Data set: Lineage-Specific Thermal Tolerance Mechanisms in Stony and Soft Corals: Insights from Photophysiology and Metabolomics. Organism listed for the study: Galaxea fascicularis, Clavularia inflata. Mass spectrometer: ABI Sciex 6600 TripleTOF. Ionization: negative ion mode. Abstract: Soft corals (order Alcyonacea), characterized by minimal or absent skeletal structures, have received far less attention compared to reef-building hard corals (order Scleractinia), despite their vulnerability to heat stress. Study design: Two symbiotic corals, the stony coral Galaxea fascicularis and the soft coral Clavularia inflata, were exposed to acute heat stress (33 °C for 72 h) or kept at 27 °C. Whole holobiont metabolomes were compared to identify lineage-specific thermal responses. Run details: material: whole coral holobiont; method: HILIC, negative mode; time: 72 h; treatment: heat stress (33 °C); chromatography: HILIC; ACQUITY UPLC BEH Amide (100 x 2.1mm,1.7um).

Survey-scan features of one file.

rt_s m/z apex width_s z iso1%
22 355.6910 1.2e4 3 - -
22 409.9281 1.2e4 3 - -
22 354.3596 1.1e4 3 - -
22 403.0008 1.1e4 3 - -
22 321.0135 1.1e4 3 - -
22 475.0753 1.1e4 2 - -
22 419.9812 1.0e4 3 - -
22 422.0594 1.0e4 3 1 33
22 474.0763 9.4e3 2 2 30
22 372.9735 9.3e3 3 - -
22 282.0690 8.9e3 3 - -
22 402.0019 8.8e3 3 - -
22 343.0451 8.0e3 3 - -
22 438.9595 7.2e3 3 - -
22 283.0684 7.1e3 3 - -
22 345.9733 6.2e3 3 - -
22 416.8857 5.9e3 3 - -
22 439.0475 5.9e3 3 2 72
22 415.3903 5.3e3 2 - -
22 403.9990 5.1e3 3 - -
22 414.3937 5.1e3 3 - -
22 352.9957 4.6e3 3 - -
22 417.0155 4.5e3 2 - -
22 310.1011 4.5e3 3 - -
22 416.0190 4.5e3 3 - -
22 351.9972 4.4e3 3 - -
22 392.4497 4.2e3 3 - -
22 417.9816 4.0e3 3 - -
22 457.0951 3.9e3 2 - -
22 438.4620 3.8e3 3 - -
22 481.0935 3.8e3 2 - -
22 497.0718 3.5e3 2 - -
22 434.9643 3.3e3 3 - -
22 436.4667 3.0e3 2 - -
22 458.0947 2.7e3 2 - -
22 463.1117 2.6e3 2 - -
22 438.5448 2.6e3 2 - -
22 493.0573 2.4e3 2 - -
22 332.3850 2.4e3 2 - -
22 403.5028 2.3e3 2 - -
22 344.3712 2.1e3 2 - -
22 482.0892 1.8e3 2 - -
22 393.1015 2.9e4 4 - -
22 435.0426 1.2e4 3 - -
22 437.0402 1.2e4 3 - -
22 803.0688 7.9e3 3 - -
23 801.6253 2.2e4 2 - -
23 414.1008 2.0e4 3 - -
23 647.4194 2.0e4 3 - -
23 679.0891 1.8e4 3 1 53
23 199.0180 1.6e4 3 - -
23 376.1135 1.5e4 3 1 22
23 316.0931 1.4e4 4 - -
23 233.0564 1.3e4 3 - -
23 205.0536 1.3e4 3 - -
23 632.3805 1.2e4 2 - -
23 339.0415 1.1e4 3 - -
23 171.0233 1.1e4 3 - -
23 169.0075 9.5e3 3 - -
23 514.1443 9.3e3 3 - -
23 137.0354 8.6e3 3 - -
23 345.0430 8.3e3 3 - -
23 98.9496 7.9e3 3 - -
23 150.9486 7.5e3 3 - -
23 409.1129 6.4e3 4 - -
23 498.1510 6.1e3 3 - -
23 388.0844 5.8e3 2 - -
23 461.2772 5.8e3 3 - -
23 302.0780 5.6e3 3 - -
23 389.0956 5.3e3 3 - -
23 429.1402 5.0e3 3 - -
23 475.1268 4.8e3 3 - -
23 682.0542 4.5e3 3 - -
23 443.1553 3.8e3 3 - -
23 441.1402 3.5e3 2 - -
23 206.0596 3.5e3 3 - -
23 506.1663 3.4e3 3 - -
23 79.9574 2.7e3 3 - -
23 675.0935 2.7e3 3 - -
23 593.1457 2.6e3 3 - -
23 543.3692 2.6e4 2 - -
23 773.5943 2.6e4 2 1 50
23 601.4483 2.4e4 3 - -
23 432.9600 1.9e4 2 - -
23 611.3966 1.9e4 3 - -
23 615.4267 1.8e4 2 - -
23 639.4243 1.8e4 2 - -
23 675.4489 1.7e4 2 1 37
23 817.6222 1.7e4 3 - -
23 662.4711 1.7e4 2 - -
23 289.1477 1.6e4 3 - -
23 367.1037 1.6e4 4 1 22
23 363.1183 1.3e4 4 - -
23 845.6476 1.3e4 2 1 48
23 569.3830 1.3e4 2 - -
23 546.1707 1.2e4 3 1 22
23 559.4011 1.1e4 3 - -
23 597.4132 1.1e4 2 - -
23 517.7207 1.1e4 2 - -
23 861.6483 1.1e4 2 - -
